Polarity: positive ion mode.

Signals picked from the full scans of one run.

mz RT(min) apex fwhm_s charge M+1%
140.999 13.96 4.4e1 26 - -
133.984 13.96 3.1e1 29 - -
614.516 13.99 6.2e1 30 1 36
243.900 13.99 4.3e1 47 - -
113.973 14.01 3.8e1 15 - -
526.461 14.06 5.1e1 21 - -
571.491 14.08 3.0e1 13 - -
445.144 14.13 4.6e1 6 - -
101.078 14.13 4.2e1 36 - -
703.572 14.18 3.4e1 12 - -
243.901 14.20 4.0e1 9 - -
570.487 14.33 4.9e1 17 - -
141.969 14.35 2.8e1 13 - -
482.437 14.42 4.2e1 17 - -
482.431 14.44 3.5e1 32 - -
243.902 14.49 3.7e1 7 - -
184.999 14.52 2.8e1 12 - -
658.549 14.54 3.9e1 16 - -
614.524 14.59 3.2e1 12 - -
256.279 14.69 1.2e2 6 1 19
427.400 14.73 4.8e1 20 1 38
637.343 14.73 3.9e1 6 - -
427.406 14.74 5.3e1 11 - -
270.296 14.88 9.7e1 6 1 15
243.901 14.95 5.7e1 19 - -
117.968 15.03 5.2e1 9 - -
101.514 15.07 4.1e1 40 - -
184.997 15.10 3.5e1 23 - -
570.486 15.12 2.8e1 18 - -
113.972 15.15 3.1e1 29 - -
133.984 15.17 3.8e1 45 - -
182.974 15.18 6.6e1 30 - -
117.966 15.18 6.2e1 5 - -
115.972 15.20 1.2e2 22 - -
245.893 15.20 4.1e1 11 - -
141.965 15.20 3.1e1 8 - -
138.987 15.25 6.4e1 39 - -
117.969 15.25 5.6e1 13 - -
245.897 15.25 3.3e1 42 - -
371.121 15.37 1.4e2 6 - -
519.172 15.37 4.0e1 6 - -
373.119 15.37 3.8e1 4 - -
243.899 15.39 7.1e1 58 - -
568.221 15.39 6.5e1 6 - -
556.210 15.39 4.7e1 6 - -
101.016 15.39 3.6e1 36 - -
145.963 15.39 3.4e1 22 - -
115.972 15.41 9.1e1 22 - -
182.975 15.44 5.4e1 10 - -
111.025 15.53 1.2e2 10 - -
271.287 15.54 7.3e2 7 - -
272.294 15.54 1.7e2 6 - -
240.283 15.54 3.8e1 4 - -
256.280 15.56 4.3e1 8 - -
484.439 15.71 6.0e1 8 - -
182.972 15.71 3.5e1 20 - -
111.025 15.73 7.7e1 8 - -
338.361 15.75 2.8e2 11 1 28
384.370 15.75 1.9e2 11 1 32
484.432 15.75 5.5e1 17 - -
614.523 15.80 3.0e1 15 - -
243.899 15.85 4.5e1 27 - -
408.950 15.87 6.9e1 7 - -
406.954 15.87 5.4e1 6 - -
149.944 15.97 3.1e1 9 - -
284.309 16.04 1.7e2 6 1 24
149.941 16.07 3.5e1 79 - -
310.327 16.10 2.8e2 5 1 25
147.943 16.24 3.3e1 63 - -
336.341 16.26 3.7e1 7 - -
628.234 16.32 6.4e1 5 1 59
101.076 16.56 2.0e2 123 - -
102.096 16.61 3.1e1 9 - -
391.305 16.75 9.0e1 5 - -
392.315 16.75 3.0e1 5 - -
611.220 16.90 3.3e1 11 - -
610.219 16.92 4.9e1 6 - -
536.198 17.07 1.4e2 7 1 44
228.210 17.09 4.1e1 5 - -
338.361 17.11 1.0e2 5 - -
102.134 17.60 3.9e1 6 1 15
102.097 17.63 6.0e1 14 - -
226.966 17.74 7.6e1 6 - -
139.997 17.84 3.5e2 4 - -
117.968 17.84 3.3e2 3 - -
133.983 17.84 2.2e2 3 - -
248.882 17.84 1.3e2 6 - -
100.019 17.84 9.3e1 9 - -
367.817 17.84 8.6e1 5 - -
182.976 17.85 2.0e2 5 1 21
154.978 17.85 1.6e2 10 - -
137.974 17.85 1.4e2 9 - -
306.908 17.85 8.2e1 7 - -
144.988 17.85 7.2e1 13 - -
153.971 17.85 6.3e1 12 - -
108.970 17.87 9.2e1 11 - -
179.002 17.87 5.1e1 10 - -
241.898 17.87 3.1e1 10 - -
113.969 17.91 4.7e2 17 - -
111.979 17.91 5.3e1 5 - -
139.970 17.92 4.0e1 8 - -
136.469 17.92 3.4e1 15 - -
141.966 17.94 5.3e2 17 1 14
259.890 17.94 6.4e1 6 - -
275.905 17.94 6.0e1 15 - -
149.963 17.94 3.9e1 14 - -
186.968 17.96 2.7e2 19 - -
114.977 17.96 1.4e2 15 - -
258.900 17.96 1.4e2 5 - -
112.965 17.96 1.2e2 15 - -
246.878 17.96 1.2e2 13 - -
117.943 17.96 7.2e1 22 - -
263.879 17.96 7.0e1 6 - -
275.902 17.96 6.2e1 10 - -
156.979 17.96 5.7e1 20 - -
597.670 17.96 2.8e1 10 - -
453.812 17.97 1.3e2 10 - -
128.960 17.97 1.3e2 20 - -
408.810 17.97 1.1e2 10 - -
262.882 17.97 6.1e1 14 - -
410.807 17.97 4.8e1 15 - -
494.841 17.97 4.2e1 11 - -
276.907 17.97 3.1e1 10 - -
158.969 17.99 5.2e2 18 - -
303.899 17.99 1.7e2 12 - -
159.977 17.99 8.9e1 16 - -
451.809 17.99 3.9e1 9 - -
512.854 17.99 3.9e1 14 - -
482.727 17.99 3.3e1 7 - -
248.877 18.01 3.3e1 8 - -
301.876 18.02 6.9e1 8 - -
291.890 18.04 3.5e1 6 - -
255.865 18.04 3.3e1 11 - -
130.975 18.06 1.4e2 18 - -
302.870 18.08 8.4e1 20 - -
259.873 18.08 6.8e1 8 - -
443.794 18.08 3.7e1 13 - -
445.791 18.08 3.7e1 13 - -
442.791 18.08 3.3e1 9 - -
253.871 18.08 3.3e1 12 - -
306.875 18.09 5.3e1 13 - -
302.876 18.16 5.5e1 11 - -
441.790 18.18 3.0e1 16 - -
301.871 18.23 4.5e1 13 - -
141.003 18.35 4.9e1 11 - -
142.996 18.38 3.4e1 7 - -
182.982 18.43 3.2e1 9 - -
184.997 18.57 8.0e1 43 - -
186.968 18.69 6.7e1 11 - -
128.960 18.72 3.4e1 22 - -
154.976 18.72 3.1e1 26 - -
142.999 18.76 3.5e1 21 - -
141.005 18.77 6.6e1 48 - -
186.975 18.89 8.3e1 16 - -
117.942 18.91 2.9e1 16 - -
114.965 18.96 3.0e1 9 - -
182.975 18.98 3.4e1 30 - -
143.002 19.06 3.7e1 6 - -
184.998 19.23 6.1e1 6 - -
